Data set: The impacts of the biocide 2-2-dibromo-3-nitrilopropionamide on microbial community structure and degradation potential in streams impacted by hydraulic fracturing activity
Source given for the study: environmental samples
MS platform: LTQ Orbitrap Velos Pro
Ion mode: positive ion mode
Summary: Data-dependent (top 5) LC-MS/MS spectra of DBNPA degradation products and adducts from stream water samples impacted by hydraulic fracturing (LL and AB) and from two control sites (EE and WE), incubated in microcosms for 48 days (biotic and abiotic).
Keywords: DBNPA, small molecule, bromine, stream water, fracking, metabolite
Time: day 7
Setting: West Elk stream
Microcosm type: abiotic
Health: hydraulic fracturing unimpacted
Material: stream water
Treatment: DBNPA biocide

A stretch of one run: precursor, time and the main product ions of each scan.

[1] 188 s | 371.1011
> peak 355.0698 100
> peak 354.2388 43
> peak 353.2551 3
> peak 337.2121 10
> peak 336.2280 3
> peak 244.2018 5
> peak 227.1755 1

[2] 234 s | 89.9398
> peak 87.0039 25
> peak 83.0750 2
> peak 82.9965 7
> peak 81.9797 3
> peak 77.9987 27
> peak 72.9935 3
> peak 72.0524 11
> peak 71.0684 100
> peak 68.9936 5
> peak 62.0407 2
> peak 59.9804 2

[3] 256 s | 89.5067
> peak 87.0040 79
> peak 85.9649 2
> peak 85.0315 2
> peak 82.9965 42
> peak 81.9989 2
> peak 80.8807 2
> peak 77.9987 100
> peak 77.8767 2
> peak 77.0011 3
> peak 76.0966 2
> peak 71.9843 2
> peak 71.0685 28
> peak 68.9934 11
> peak 56.0261 2
> peak 55.0374 2
> peak 51.0504 1

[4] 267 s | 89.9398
> peak 87.0040 92
> peak 82.9965 39
> peak 78.0685 1
> peak 77.9987 100
> peak 72.9369 2
> peak 69.9235 1
> peak 68.9934 10
> peak 58.8897 1
> peak 51.9360 1

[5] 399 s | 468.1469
> peak 461.4820 1
> peak 449.8744 10
> peak 439.4666 1
> peak 423.0900 4
> peak 422.7895 44
> peak 421.8424 3
> peak 400.7812 7
> peak 386.2130 1
> peak 382.7710 13
> peak 373.1599 1
> peak 371.8409 3
> peak 370.1708 100
> peak 348.8663 2
> peak 261.0371 9
> peak 243.0268 4
> peak 225.0156 2
> peak 120.0472 1

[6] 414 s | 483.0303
> peak 465.1135 6
> peak 464.7270 4
> peak 464.1223 4
> peak 437.8998 2
> peak 437.8471 5
> peak 437.1183 3
> peak 420.7891 3
> peak 402.7783 46
> peak 401.7698 3
> peak 392.9095 37
> peak 384.9275 8
> peak 384.7678 100
> peak 352.7654 2
> peak 352.1070 2
> peak 334.0921 3
> peak 238.0115 2
> peak 223.1647 2
> peak 194.9281 2
> peak 190.1030 2
> peak 157.8432 2
> peak 143.0440 2
> peak 122.9238 2

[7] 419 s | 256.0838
> peak 253.8973 9
> peak 240.1035 4
> peak 238.9173 16
> peak 238.1076 13
> peak 238.0703 34
> peak 238.0346 100
> peak 230.8815 10
> peak 228.0867 12
> peak 227.9702 27
> peak 226.0709 7
> peak 212.8706 7
> peak 212.0555 6
> peak 210.0760 64
> peak 194.0451 16
> peak 188.7892 5
> peak 182.2187 5
> peak 182.0813 11
> peak 168.0659 5
> peak 166.8505 4
> peak 150.0549 25
> peak 139.0728 4
> peak 134.1286 4
> peak 129.1576 5
> peak 120.1534 5
> peak 77.0448 4

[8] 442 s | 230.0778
> peak 224.1577 3
> peak 212.1282 100
> peak 212.1031 19
> peak 212.0914 17
> peak 212.0562 3
> peak 202.0153 2
> peak 202.0129 2
> peak 201.9739 94
> peak 184.1081 26
> peak 183.0484 3
> peak 170.1176 18
> peak 168.8637 3
> peak 162.0763 5
> peak 159.0766 12
> peak 149.1366 2
> peak 147.0299 3
> peak 135.0831 3
> peak 120.8882 3
> peak 115.0866 8
> peak 107.0944 3
> peak 106.1137 3
> peak 87.9328 3
> peak 84.8918 3
> peak 72.9057 3
> peak 67.9845 3

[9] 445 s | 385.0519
> peak 368.0768 100
> peak 367.1881 2
> peak 367.0928 12
> peak 367.0648 4
> peak 366.8942 2
> peak 366.7562 2
> peak 366.0612 5
> peak 350.0656 1

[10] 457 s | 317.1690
> peak 302.2347 3
> peak 300.1444 4
> peak 299.1964 9
> peak 299.1600 84
> peak 298.8839 100
> peak 296.3580 3
> peak 271.9214 20
> peak 271.1651 5
> peak 271.1274 3
> peak 257.1857 9
> peak 255.1701 38
> peak 237.0491 5
> peak 227.1262 3
> peak 219.0386 4
> peak 214.1443 3
> peak 213.2248 3
> peak 210.1124 3
> peak 206.0556 3
> peak 171.9085 3
> peak 168.8027 3
> peak 162.8860 3
> peak 162.8805 3
> peak 157.1753 3
> peak 106.9853 3
> peak 101.1074 3
> peak 82.1103 3

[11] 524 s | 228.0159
> peak 210.1685 100
> peak 210.1492 25
> peak 210.1130 5
> peak 210.0770 2
> peak 209.1652 49
> peak 199.9853 4
> peak 182.0820 1
> peak 118.1423 1
> peak 117.1386 2
> peak 101.1155 3
> peak 100.1122 7

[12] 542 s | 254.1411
> peak 237.1240 9
> peak 237.0989 3
> peak 237.0869 3
> peak 236.1291 8
> peak 236.1084 4
> peak 236.0925 18
> peak 236.0755 11
> peak 236.0550 10
> peak 226.1041 3
> peak 219.1136 10
> peak 210.0778 6
> peak 209.1033 6
> peak 208.1145 2
> peak 208.0975 4
> peak 200.0477 100
> peak 192.0500 8
> peak 187.2104 3
> peak 182.0372 9
> peak 168.0658 8
> peak 160.2009 2
> peak 154.0773 2
> peak 90.8786 2
> peak 86.0657 2
> peak 71.9391 2
> peak 57.0270 2

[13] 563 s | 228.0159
> peak 210.1686 100
> peak 210.1492 13
> peak 210.1132 3
> peak 210.0764 1
> peak 209.1653 79
> peak 200.0471 2
> peak 184.1808 2
> peak 153.0044 1
> peak 139.1235 1
> peak 136.9743 1
> peak 118.1421 2
> peak 117.1389 3
> peak 116.0670 1
> peak 108.9279 1
> peak 101.1155 4
> peak 100.1122 11
> peak 98.8669 1
> peak 54.0033 1

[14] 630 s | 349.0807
> peak 349.0827 51
> peak 331.0721 19
> peak 321.0513 100
> peak 306.0406 2
> peak 303.0409 27

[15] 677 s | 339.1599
> peak 339.1606 100
> peak 242.0716 1
> peak 229.0511 13
> peak 219.0555 15
> peak 201.0432 2

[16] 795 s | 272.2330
> peak 257.0284 25
> peak 256.2104 32
> peak 256.1737 100
> peak 256.1181 12
> peak 256.0848 7
> peak 255.2067 9
> peak 255.1342 38
> peak 238.1994 16
> peak 237.1955 7
> peak 229.0941 41
> peak 229.0866 47
> peak 228.1229 27
> peak 228.1019 26
> peak 227.0686 7
> peak 201.1218 6
> peak 200.0917 6
> peak 199.8793 5
> peak 188.2066 6
> peak 180.9532 7
> peak 136.0056 15
> peak 129.1470 17
> peak 128.9858 5
> peak 128.1435 32
> peak 127.9167 7
> peak 112.8626 6
> peak 107.8562 6
> peak 100.0755 6
> peak 72.9982 5

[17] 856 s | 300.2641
> peak 292.7548 2
> peak 290.0278 2
> peak 283.2012 3
> peak 283.1617 2
> peak 282.1812 11
> peak 282.0387 4
> peak 277.2568 2
> peak 275.7474 2
> peak 274.8866 2
> peak 264.0126 2
> peak 258.1822 4
> peak 255.1704 2
> peak 255.1341 5
> peak 254.0435 4
> peak 241.1552 2
> peak 240.1710 3
> peak 236.0328 3
> peak 227.1754 100
> peak 225.1597 34
> peak 136.0055 4
> peak 101.0874 2
> peak 75.9823 2

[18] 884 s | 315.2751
> peak 278.8916 2
> peak 270.1526 12
> peak 235.1224 6
> peak 233.1274 18
> peak 227.1754 100
> peak 192.1968 2
> peak 171.1489 2
> peak 119.9743 4
> peak 116.9960 2
> peak 110.0798 2
> peak 102.8997 3
> peak 88.0542 2
> peak 80.8938 2

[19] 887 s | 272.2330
> peak 257.0263 8
> peak 256.1736 100
> peak 256.1176 11
> peak 255.2094 5
> peak 255.1696 7
> peak 255.1338 47
> peak 249.8416 4
> peak 244.8256 4
> peak 231.8774 4
> peak 229.0860 52
> peak 228.1229 26
> peak 228.1022 6
> peak 227.0706 14
> peak 225.7984 5
> peak 214.1073 5
> peak 201.1224 8
> peak 200.0923 6
> peak 184.0973 9
> peak 136.0055 7
> peak 129.1470 8
> peak 128.1434 10
> peak 106.1148 4
> peak 100.0755 12
> peak 91.0171 4
> peak 72.0155 4

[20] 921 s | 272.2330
> peak 257.0281 8
> peak 256.1739 100
> peak 256.1173 10
> peak 255.1687 4
> peak 255.1337 50
> peak 254.9319 5
> peak 254.7243 3
> peak 239.9349 3
> peak 239.1389 6
> peak 237.1233 5
> peak 229.0861 42
> peak 228.1231 30
> peak 227.0701 6
> peak 214.1072 4
> peak 201.1233 9
> peak 200.0915 11
> peak 184.1075 3
> peak 184.0966 8
> peak 181.0350 3
> peak 181.0077 3
> peak 181.0033 3
> peak 136.0056 8
> peak 128.1435 5
> peak 125.0095 3
> peak 119.9743 7
> peak 115.0736 4
> peak 108.9409 4
> peak 100.0754 11
> peak 96.0806 4
> peak 84.9055 3
> peak 67.0147 3

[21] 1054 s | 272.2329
> peak 257.0294 6
> peak 256.1738 100
> peak 256.1173 7
> peak 256.0858 8
> peak 255.9129 6
> peak 255.1696 11
> peak 255.1338 31
> peak 254.9324 5
> peak 229.0861 74
> peak 228.1235 17
> peak 228.1015 8
> peak 227.0704 11
> peak 210.2351 4
> peak 200.0920 6
> peak 146.9384 3
> peak 146.9341 4
> peak 143.9057 3
> peak 136.0056 5
> peak 121.0944 3
> peak 113.8908 3
> peak 96.0809 4
> peak 90.9120 4
> peak 86.9387 4
> peak 81.8982 3
> peak 77.9925 3

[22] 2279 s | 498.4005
> peak 481.3387 100
> peak 480.3541 26
> peak 480.2878 1
> peak 470.3705 11
> peak 463.3290 3
> peak 453.3437 10
> peak 452.3311 4
> peak 371.3016 13
> peak 354.2758 3
> peak 354.2388 16
> peak 337.2122 10
> peak 336.2280 2
> peak 255.1704 8
> peak 244.2020 10
> peak 227.1752 2
> peak 210.1494 1

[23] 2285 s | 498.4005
> peak 482.3414 100
> peak 482.2828 3
> peak 481.3612 20
> peak 481.3356 28
> peak 481.3019 34
> peak 471.3741 10
> peak 464.3332 2
> peak 463.2922 5
> peak 455.3226 5
> peak 454.3472 4
> peak 453.3439 2
> peak 445.2785 2
> peak 443.2890 2
> peak 437.3130 2
> peak 426.2589 2
> peak 385.3180 2
> peak 382.2339 4
> peak 372.3050 8
> peak 372.2488 5
> peak 371.3011 3
> peak 355.2790 2
> peak 355.2416 11
> peak 354.2383 9
> peak 353.2530 2
> peak 350.2076 1
> peak 338.2156 8
> peak 337.2120 10
> peak 336.2290 2
> peak 256.1740 3
> peak 255.1701 8
> peak 245.2059 3
> peak 244.2021 5
> peak 241.1548 3
> peak 227.1762 2
> peak 210.1487 2
> peak 209.1654 1

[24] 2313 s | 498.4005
> peak 488.9374 1
> peak 481.3407 100
> peak 480.3563 28
> peak 470.3717 14
> peak 463.3294 2
> peak 453.3459 50
> peak 452.3344 7
> peak 371.3035 14
> peak 355.2440 2
> peak 354.2400 13
> peak 337.2133 12
> peak 336.2295 3
> peak 327.3694 2
> peak 309.3765 2
> peak 275.8080 2
> peak 255.1716 9
> peak 244.2030 9
> peak 186.8902 1
> peak 184.0936 1
> peak 154.0579 1
> peak 141.9661 1
> peak 125.9794 1

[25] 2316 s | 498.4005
> peak 482.3436 25
> peak 482.2883 27
> peak 481.3399 40
> peak 481.3041 100
> peak 471.3774 3
> peak 471.3527 2
> peak 464.2779 8
> peak 463.2934 11
> peak 455.3251 9
> peak 454.3480 3
> peak 454.2942 2
> peak 445.2826 3
> peak 443.2885 3
> peak 437.3125 3
> peak 426.2606 3
> peak 385.3196 2
> peak 382.2362 6
> peak 372.3058 3
> peak 372.2510 10
> peak 371.2671 7
> peak 368.2194 4
> peak 355.2243 14
> peak 354.2404 37
> peak 351.1930 3
> peak 350.2087 5
> peak 338.2184 2
> peak 337.2135 19
> peak 336.2299 6
> peak 272.1979 3
> peak 258.1829 4
> peak 255.1709 4
> peak 244.2029 4
> peak 242.1399 4
> peak 241.1559 6
> peak 240.1718 9
> peak 210.1499 3

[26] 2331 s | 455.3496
> peak 455.3494 100
> peak 437.3393 4
> peak 436.3363 77
> peak 418.3259 7
> peak 344.3103 2
> peak 338.2156 1
> peak 337.2316 21
> peak 336.2283 7
> peak 335.2444 1
> peak 327.2838 4
> peak 326.2997 1
> peak 326.2803 1
> peak 310.2573 1
> peak 309.2731 1
> peak 229.1628 1
> peak 228.1595 1
> peak 227.1948 7
> peak 226.1914 7
> peak 211.1521 5
> peak 210.1682 20
> peak 210.1489 6
> peak 209.1649 21
> peak 182.1540 1

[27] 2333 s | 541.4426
> peak 528.5207 2
> peak 524.3425 21
> peak 523.3307 25
> peak 522.6292 2
> peak 497.3509 5
> peak 496.3193 4
> peak 486.3362 17
> peak 485.3287 6
> peak 483.3165 8
> peak 472.6588 2
> peak 468.3252 4
> peak 467.3187 3
> peak 466.3098 4
> peak 465.3072 2
> peak 457.3299 2
> peak 455.3178 14
> peak 453.3427 100
> peak 450.3133 6
> peak 446.9380 2
> peak 445.6807 2
> peak 427.3239 3
> peak 414.3073 3
> peak 383.2374 5
> peak 382.1250 2
> peak 374.4503 2
> peak 355.2426 5
> peak 354.2373 5
> peak 338.2147 2
> peak 337.2117 6
> peak 312.2487 2
> peak 286.2268 2
> peak 258.2330 2
> peak 253.1319 2
> peak 230.9695 2
> peak 183.0725 2
> peak 168.9077 2

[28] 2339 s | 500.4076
> peak 483.2893 3
> peak 482.3471 2
> peak 482.3055 100
> peak 472.3217 2
> peak 466.3102 4
> peak 464.2948 17
> peak 456.3266 20
> peak 455.3476 2
> peak 455.2959 6
> peak 454.3121 4
> peak 451.3231 2
> peak 450.3182 2
> peak 446.2854 8
> peak 444.2893 5
> peak 438.3160 4
> peak 430.3126 2
> peak 427.2633 8
> peak 411.2689 4
> peak 397.2526 2
> peak 386.3202 7
> peak 385.3145 2
> peak 383.2371 20
> peak 382.2333 6
> peak 369.2224 3
> peak 356.2269 8
> peak 355.2416 8
> peak 354.2407 3
> peak 351.2130 2
> peak 338.2157 17
> peak 337.2128 6
> peak 328.2317 2
> peak 273.2002 4
> peak 242.1586 2
> peak 227.1760 2
> peak 210.1491 2
> peak 180.2174 2

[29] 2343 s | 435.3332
> peak 435.3365 100
> peak 418.3293 9
> peak 417.3261 28
> peak 337.2343 24
> peak 336.2543 1
> peak 336.2310 99
> peak 335.2473 9
> peak 326.2831 1
> peak 318.2203 1
> peak 317.2363 1
> peak 309.2563 5
> peak 308.2722 2
> peak 228.1612 7
> peak 227.1967 8
> peak 226.1933 47
> peak 211.1539 3
> peak 210.1700 4
> peak 210.1507 23
> peak 209.1667 34
> peak 192.1400 1
> peak 182.1556 4

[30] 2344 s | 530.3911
> peak 512.2799 11
> peak 496.2841 2
> peak 494.3008 2
> peak 485.3328 100
> peak 484.3230 2
> peak 468.3235 1
> peak 468.2930 1
> peak 467.3242 1
> peak 453.3344 2
> peak 451.3273 79
> peak 450.3139 1

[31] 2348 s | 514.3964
> peak 497.2975 4
> peak 497.2561 18
> peak 496.2881 100
> peak 478.3140 4
> peak 478.2762 10
> peak 470.3098 13
> peak 469.3124 38
> peak 468.3326 49
> peak 454.3424 5
> peak 451.3297 17
> peak 450.3222 46
> peak 440.3379 76
> peak 422.3286 10
> peak 411.8593 4
> peak 398.2838 4
> peak 397.2174 6
> peak 383.2383 22
> peak 382.7228 3
> peak 382.2366 9
> peak 381.1627 4
> peak 368.2556 5
> peak 355.2452 7
> peak 354.2413 9
> peak 349.7857 4
> peak 340.2637 6
> peak 338.2180 10
> peak 337.2146 9
> peak 336.2148 4
> peak 327.2525 5
> peak 323.2186 3
> peak 313.2384 8
> peak 299.2226 7
> peak 272.1990 6
> peak 247.7966 4
> peak 246.1526 4
> peak 231.0008 3

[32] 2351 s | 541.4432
> peak 524.3421 100
> peak 524.2661 4
> peak 508.3478 7
> peak 507.3152 4
> peak 506.3337 11
> peak 498.3609 11
> peak 497.2977 25
> peak 487.3375 26
> peak 486.3313 10
> peak 485.3333 16
> peak 483.3175 13
> peak 482.3321 8
> peak 479.2868 10
> peak 469.3384 25
> peak 468.3298 17
> peak 467.3224 14
> peak 465.3060 21
> peak 463.2917 19
> peak 456.3193 17
> peak 455.3197 10
> peak 454.3461 34
> peak 453.3441 8
> peak 451.3280 46
> peak 450.3202 16
> peak 449.3116 28
> peak 447.2957 5
> peak 440.3356 27
> peak 433.3153 12
> peak 431.3010 6
> peak 384.2372 5
> peak 382.2336 13
> peak 368.2158 5
> peak 354.2385 11
> peak 352.2235 4
> peak 337.2097 10
> peak 227.1747 4

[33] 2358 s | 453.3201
> peak 435.3332 100
> peak 417.3229 3
> peak 343.3069 2
> peak 336.2283 12
> peak 326.2804 1
> peak 226.1915 5
> peak 210.1490 3
> peak 209.1650 11

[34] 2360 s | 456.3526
> peak 456.3522 80
> peak 438.3421 5
> peak 437.3392 100
> peak 436.3369 1
> peak 435.3331 5
> peak 419.3291 7
> peak 345.3134 1
> peak 339.2186 1
> peak 338.2344 15
> peak 337.2318 9
> peak 336.2278 3
> peak 328.2868 2
> peak 327.2844 1
> peak 229.1631 1
> peak 228.1983 2
> peak 227.1949 6
> peak 226.1914 5
> peak 212.1554 2
> peak 211.1717 8
> peak 211.1522 4
> peak 210.1683 19
> peak 210.1489 3
> peak 209.1650 16

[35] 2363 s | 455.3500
> peak 455.3491 100
> peak 437.3391 3
> peak 436.3360 78
> peak 418.3255 6
> peak 344.3099 1
> peak 337.2314 19
> peak 336.2280 7
> peak 327.2837 3
> peak 326.2802 1
> peak 309.2730 1
> peak 229.1627 1
> peak 228.1592 1
> peak 227.1947 6
> peak 226.1912 6
> peak 211.1520 5
> peak 210.1680 19
> peak 210.1488 4
> peak 209.1648 19

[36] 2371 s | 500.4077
> peak 494.6684 2
> peak 483.3544 5
> peak 483.3148 4
> peak 482.3060 100
> peak 464.2951 21
> peak 456.3262 16
> peak 455.2947 6
> peak 454.3131 2
> peak 450.3167 3
> peak 446.2833 8
> peak 444.2906 4
> peak 438.3164 3
> peak 427.2629 4
> peak 411.2681 3
> peak 405.2578 2
> peak 387.2667 3
> peak 386.3216 4
> peak 383.2373 13
> peak 382.2344 2
> peak 370.2427 2
> peak 356.2263 6
> peak 355.2421 8
> peak 354.2379 4
> peak 352.1967 3
> peak 351.6610 2
> peak 351.2114 3
> peak 344.3105 2
> peak 338.2158 11
> peak 337.2132 5
> peak 301.0896 2
> peak 301.0545 2
> peak 299.7141 2
> peak 256.1745 4
> peak 241.1545 2
> peak 211.1536 2
> peak 210.1489 2

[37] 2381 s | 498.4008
> peak 481.3415 13
> peak 481.3038 100
> peak 480.5661 3
> peak 471.3211 3
> peak 463.2935 20
> peak 455.3242 15
> peak 454.3481 17
> peak 454.2919 4
> peak 453.3382 8
> peak 449.3193 4
> peak 445.2821 8
> peak 443.2873 7
> peak 437.3122 5
> peak 427.2788 3
> peak 426.2622 5
> peak 382.2359 18
> peak 368.2540 5
> peak 368.2201 4
> peak 355.2243 7
> peak 354.2402 10
> peak 337.2128 20
> peak 336.2149 3
> peak 319.7827 3
> peak 308.9430 3
> peak 307.2020 4
> peak 302.8356 2
> peak 282.0291 2
> peak 272.1974 4
> peak 255.1711 3
> peak 251.1872 3
> peak 244.2031 3
> peak 241.1551 5
> peak 227.1758 3
> peak 151.8045 2

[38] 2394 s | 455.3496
> peak 455.3495 99
> peak 437.3393 8
> peak 436.3364 100
> peak 418.3259 8
> peak 344.3102 2
> peak 337.2316 23
> peak 336.2283 8
> peak 327.2839 4
> peak 326.2805 1
> peak 309.2733 1
> peak 229.1628 1
> peak 228.1594 1
> peak 227.1949 7
> peak 226.1915 7
> peak 211.1522 6
> peak 210.1682 21
> peak 210.1490 6
> peak 209.1650 23

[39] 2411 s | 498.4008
> peak 498.4019 3
> peak 495.9838 3
> peak 481.3405 14
> peak 480.3524 13
> peak 480.3205 44
> peak 475.1840 3
> peak 471.3995 2
> peak 470.3727 6
> peak 453.3459 100
> peak 452.4887 3
> peak 452.3327 8
> peak 451.3315 8
> peak 432.4962 3
> peak 408.0117 3
> peak 371.2998 2
> peak 337.2137 4
> peak 332.9196 2
> peak 302.3114 3
> peak 290.8919 2
> peak 285.1388 3
> peak 278.3026 3
> peak 192.0836 3
> peak 182.7800 2
> peak 127.8910 2

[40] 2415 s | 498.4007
> peak 482.3437 5
> peak 482.2865 9
> peak 481.3393 44
> peak 481.3020 100
> peak 474.9337 2
> peak 464.2968 2
> peak 463.2920 20
> peak 455.3233 12
> peak 454.3469 9
> peak 454.2918 7
> peak 453.3321 2
> peak 452.3319 3
> peak 445.2824 7
> peak 443.2852 5
> peak 440.2836 2
> peak 426.2621 6
> peak 410.2635 5
> peak 396.2547 3
> peak 385.3166 5
> peak 382.2334 16
> peak 355.2232 11
> peak 354.2390 16
> peak 351.1923 4
> peak 350.2063 3
> peak 340.6860 2
> peak 337.2127 22
> peak 324.3715 3
> peak 324.2258 2
> peak 323.1957 3
> peak 307.2012 3
> peak 283.8248 3
> peak 272.1966 5
> peak 255.1692 5
> peak 208.1306 3
> peak 189.9507 2
> peak 153.0620 2
